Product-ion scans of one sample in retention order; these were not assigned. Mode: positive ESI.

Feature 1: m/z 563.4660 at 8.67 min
++++ > 60 %: 285.2290
+++ 25–60 %: 261.2062, 311.2465, 335.2465, 545.4537
++ 5–25 %: 95.0526, 109.0710, 121.0726, 123.0886, 133.0749, 135.0893, 137.1064, 149.1075, 163.1244, 243.1941, 262.2101, 286.2328, 309.2322, 312.2510, 336.2511, 546.4564, 563.4671

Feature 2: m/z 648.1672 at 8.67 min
++++ > 60 %: 648.1674
++ 5–25 %: 237.0624, 238.0636, 239.0602, 301.0477, 355.0602, 356.0613, 357.0590, 358.0595, 359.0547
+ ≤ 5 %: 223.0459, 240.0615, 284.9962, 285.9975, 286.9940, 299.0500, 300.0516, 302.0484, 361.0184, 362.0191, 373.0892, 374.0907

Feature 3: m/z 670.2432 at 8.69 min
++++ > 60 %: 355.0604
+++ 25–60 %: 225.0219, 237.0609, 299.0478, 341.0062, 356.0602, 359.0198, 667.3506
++ 5–25 %: 149.0189, 221.0662, 223.0458, 238.0629, 281.0353, 284.9958, 301.0458, 357.0628, 360.0209, 371.0926, 430.0839, 622.0264, 635.3193, 668.3475

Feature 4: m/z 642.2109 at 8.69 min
++++ > 60 %: 237.0623, 355.0603
+++ 25–60 %: 284.9961, 299.0493, 356.0611, 359.0197
++ 5–25 %: 73.0102, 223.0456, 225.0251, 238.0632, 239.0649, 266.9844, 281.0361, 285.9969, 286.9947, 300.0500, 301.0475, 341.0084, 357.0585, 360.0193, 371.0924, 429.0819

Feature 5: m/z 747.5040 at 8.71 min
++++ > 60 %: 747.5045
++ 5–25 %: 373.0951, 493.2741, 495.2895
+ ≤ 5 %: 91.0061, 135.0897, 243.0662, 297.0741, 309.2284, 311.2464, 312.0756, 313.2588, 330.0858, 341.0680, 355.0833, 356.0719, 374.0981, 405.1219, 469.2726, 471.2924, 494.2769, 496.2934

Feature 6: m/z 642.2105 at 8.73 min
++++ > 60 %: 237.0627, 355.0608
+++ 25–60 %: 223.0457, 284.9967, 299.0489, 356.0603, 359.0191
++ 5–25 %: 149.0196, 225.0253, 238.0637, 239.0739, 266.9844, 281.0388, 285.9958, 300.0486, 301.0494, 341.0070, 357.0594, 371.0939, 372.0907, 373.0745, 429.0842

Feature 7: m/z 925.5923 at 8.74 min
++++ > 60 %: 925.5919
++ 5–25 %: 657.3468
+ ≤ 5 %: 311.2440, 325.2621, 562.4879, 658.3514, 671.3624, 672.3715, 763.5358, 764.5400

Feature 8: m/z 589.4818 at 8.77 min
++++ > 60 %: 311.2462, 335.2475
+++ 25–60 %: 135.0897, 261.2061, 571.4700, 589.4821
++ 5–25 %: 81.0346, 95.0526, 107.0551, 109.0707, 121.0728, 133.0733, 145.0758, 147.0924, 149.1062, 173.1095, 243.1945, 312.2490, 336.2505, 337.2611, 497.4340, 572.4747

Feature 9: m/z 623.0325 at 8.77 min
++++ > 60 %: 540.0037, 623.0320
+++ 25–60 %: 477.9860
++ 5–25 %: 289.9304, 331.9424, 351.9508, 393.9624, 413.9701, 415.9650, 455.9837, 475.9871, 541.0049, 558.0131, 563.4395
+ ≤ 5 %: 333.9396, 353.9458, 373.9583, 457.9774

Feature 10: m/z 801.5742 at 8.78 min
++++ > 60 %: 801.5742
++ 5–25 %: 520.3612, 735.4987, 782.5931, 798.5206, 799.1815, 799.5440
+ ≤ 5 %: 184.0524, 227.1804, 236.1308, 266.0562, 335.2451, 449.1493, 465.1481, 477.1515, 520.1659, 521.3647, 525.1736, 736.5107, 747.4966, 784.6083, 798.1827

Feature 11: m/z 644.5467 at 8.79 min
++++ > 60 %: 294.2304, 312.2414
+++ 25–60 %: 224.2196, 237.0625, 355.0603, 608.5247, 626.5367
++ 5–25 %: 223.0462, 238.0637, 276.2178, 284.9981, 295.2309, 299.0514, 313.2432, 314.2949, 330.2529, 356.0620, 357.0601, 520.5055, 590.5129, 609.5273, 627.5439

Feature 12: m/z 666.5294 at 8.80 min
++++ > 60 %: 666.5290
++ 5–25 %: 622.0275
+ ≤ 5 %: 133.0696, 149.0210, 167.0321, 225.0245, 239.0782, 284.8041, 284.9943, 341.0128, 352.2322, 353.1031, 354.1035, 355.0628, 359.0181, 360.0196, 429.0864, 522.4601, 604.5275, 648.5197, 649.5198, 663.4573

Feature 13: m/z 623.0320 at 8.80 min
++++ > 60 %: 540.0034, 623.0313
+++ 25–60 %: 477.9857, 558.0156
++ 5–25 %: 331.9439, 351.9513, 393.9621, 413.9698, 415.9651, 455.9826, 475.9885, 541.0062, 563.4435, 564.4453
+ ≤ 5 %: 289.9311, 373.9564, 457.9759, 478.9851

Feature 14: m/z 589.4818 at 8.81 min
++++ > 60 %: 311.2455
+++ 25–60 %: 135.0901, 261.2076, 312.2476, 335.2480, 571.4670, 587.5449, 589.4803
++ 5–25 %: 95.0515, 109.0695, 121.0740, 147.0889, 149.1062, 161.1078, 163.1278, 177.1418, 250.2380, 268.2504, 284.8010, 314.2570, 332.2159, 336.2572

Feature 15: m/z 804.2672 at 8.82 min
++++ > 60 %: 541.1157, 800.5422, 801.5519
+++ 25–60 %: 355.0586, 359.0468, 467.1000, 520.3596, 542.1160, 802.5743
++ 5–25 %: 184.0498, 223.0476, 236.1318, 299.0458, 356.0630, 371.0927, 429.0867, 445.1165, 468.0989, 502.3488, 521.3680, 524.1962, 543.1192

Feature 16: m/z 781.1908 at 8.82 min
++++ > 60 %: 781.1910
++ 5–25 %: 355.0599, 356.0615, 357.0584, 779.5314
+ ≤ 5 %: 223.0459, 224.0455, 225.0389, 284.9960, 286.9952, 299.0502, 300.0495, 301.0468, 358.0585, 359.0198, 360.0205, 361.0171, 371.0929, 372.0931, 373.0891, 430.0814, 431.0803

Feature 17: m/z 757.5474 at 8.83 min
++++ > 60 %: 757.5464
++ 5–25 %: 299.0506
+ ≤ 5 %: 147.0381, 149.0168, 225.0253, 236.1310, 239.0778, 276.2534, 281.0381, 300.0497, 311.2441, 341.0036, 355.0613, 359.0179, 418.9931, 445.1560, 450.1627, 520.3599, 521.3495, 754.5647, 755.5089, 755.5688

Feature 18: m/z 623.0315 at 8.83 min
++++ > 60 %: 540.0038, 623.0314
+++ 25–60 %: 477.9849, 558.0148
++ 5–25 %: 331.9425, 351.9499, 393.9629, 413.9696, 415.9668, 455.9818, 457.9761, 475.9898, 541.0074
+ ≤ 5 %: 289.9307, 395.9586, 478.9814, 559.0193

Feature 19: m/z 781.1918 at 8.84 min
++++ > 60 %: 781.1911
++ 5–25 %: 355.0609, 356.0613, 357.0590
+ ≤ 5 %: 223.0456, 225.0369, 281.0370, 284.9964, 299.0501, 300.0511, 301.0474, 341.0090, 358.0594, 359.0197, 360.0209, 361.0174, 371.0921, 372.0941, 373.0896, 429.0839, 430.0832, 431.0815

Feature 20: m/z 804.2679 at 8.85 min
++++ > 60 %: 467.0970, 541.1190
+++ 25–60 %: 299.0495, 355.0603, 359.0468, 468.0984, 542.1188, 543.1161
++ 5–25 %: 223.0456, 281.0373, 285.0258, 300.0500, 356.0621, 360.0456, 361.0459, 371.0917, 372.0916, 429.0832, 469.0964, 520.3551, 544.1181, 800.5419

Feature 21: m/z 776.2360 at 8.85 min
++++ > 60 %: 355.0606
+++ 25–60 %: 223.0457, 299.0491, 356.0614, 359.0194, 371.0924
++ 5–25 %: 149.0196, 225.0258, 266.9844, 281.0376, 284.9964, 297.0698, 300.0496, 341.0079, 357.0590, 360.0201, 361.0178, 372.0931, 373.0862, 429.0822, 430.0830, 445.1148

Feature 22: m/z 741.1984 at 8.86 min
++++ > 60 %: 299.0491
+++ 25–60 %: 149.0195, 167.0321, 239.0781, 281.0372, 300.0495, 359.0188, 415.0303
++ 5–25 %: 147.0401, 221.0659, 225.0251, 282.0381, 284.9964, 290.2710, 301.0471, 341.0074, 344.9669, 355.0603, 360.0200, 361.0175, 416.0313, 429.0825

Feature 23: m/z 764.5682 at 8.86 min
++++ > 60 %: 764.5685
++ 5–25 %: 761.5192
+ ≤ 5 %: 147.0397, 167.0302, 225.0267, 239.0774, 299.0497, 300.0494, 301.0463, 355.0607, 357.0594, 359.0192, 415.0286, 416.0296, 418.9911, 489.0536, 587.4678, 588.4688, 602.5118, 603.5105, 643.5382, 762.5299

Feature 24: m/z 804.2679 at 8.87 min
++++ > 60 %: 467.0966, 541.1191
+++ 25–60 %: 355.0611, 359.0470, 542.1200, 543.1194
++ 5–25 %: 223.0453, 285.0258, 299.0489, 300.0503, 356.0610, 357.0584, 360.0227, 371.0930, 372.0926, 429.0832, 430.0846, 468.0969, 469.0981, 472.1433, 520.3610, 544.1226

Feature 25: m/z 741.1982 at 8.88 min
++++ > 60 %: 299.0494
+++ 25–60 %: 149.0196, 167.0322, 239.0778, 281.0377, 300.0502, 359.0196
++ 5–25 %: 73.0107, 147.0397, 221.0662, 225.0255, 282.0388, 284.9968, 301.0477, 341.0079, 344.9667, 355.0606, 360.0195, 361.0185, 415.0295, 416.0303, 429.0819

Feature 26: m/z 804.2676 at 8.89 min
++++ > 60 %: 355.0605, 359.0457, 467.0957, 492.1761, 520.3605, 541.1166, 800.5377, 801.5497
+++ 25–60 %: 223.0444, 299.0493, 356.0605, 371.0919, 429.0828, 468.1000, 469.0964, 472.1467, 474.1582, 524.2020, 525.2051, 542.1194, 543.1135, 749.5255

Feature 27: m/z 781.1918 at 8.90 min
++++ > 60 %: 781.1914
+++ 25–60 %: 779.5309
++ 5–25 %: 299.0494, 355.0602, 356.0608, 357.0584, 361.0182, 497.3053
+ ≤ 5 %: 223.0456, 281.0369, 284.9966, 300.0501, 301.0475, 358.0604, 359.0186, 360.0202, 371.0899, 372.0922, 373.0905, 429.0819, 431.0815, 498.3080

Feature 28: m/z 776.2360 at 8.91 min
++++ > 60 %: 355.0602
+++ 25–60 %: 223.0455, 299.0494, 356.0625, 359.0196, 371.0921, 497.3050
++ 5–25 %: 225.0256, 281.0367, 284.9970, 297.0694, 300.0488, 313.2622, 341.0074, 357.0588, 360.0196, 372.0935, 373.0859, 429.0817, 430.0824, 773.5189, 774.5227

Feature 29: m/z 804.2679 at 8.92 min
++++ > 60 %: 355.0615, 520.3613, 541.1196
+++ 25–60 %: 236.1319, 299.0479, 313.2607, 356.0668, 359.0240, 359.0417, 371.0932, 429.0838, 467.0981, 472.1459, 521.3652, 543.1158, 638.4982, 800.5444, 801.5482
++ 5–25 %: 184.0513, 285.0249, 473.1475, 542.1189

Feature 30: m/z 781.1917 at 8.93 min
++++ > 60 %: 781.1907
+++ 25–60 %: 497.3052, 779.5320
++ 5–25 %: 223.0453, 299.0482, 355.0599, 356.0604, 357.0586, 359.0183, 373.0903, 498.3090
+ ≤ 5 %: 281.0359, 284.9958, 300.0470, 301.0468, 358.0589, 360.0197, 361.0178, 371.0950, 372.0935, 431.0807, 723.5037

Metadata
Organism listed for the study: Rivulariaceae
MS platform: maXis
Study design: Extracts and solid-phase extraction (SPE) fractions of cyanobacteria (Rivulariaceae) were analysed by LC-MS/MS for molecular networking. The runs include crude extracts, SPE fractions, methanol blanks and QC samples; no treatment comparison is designed.
Method: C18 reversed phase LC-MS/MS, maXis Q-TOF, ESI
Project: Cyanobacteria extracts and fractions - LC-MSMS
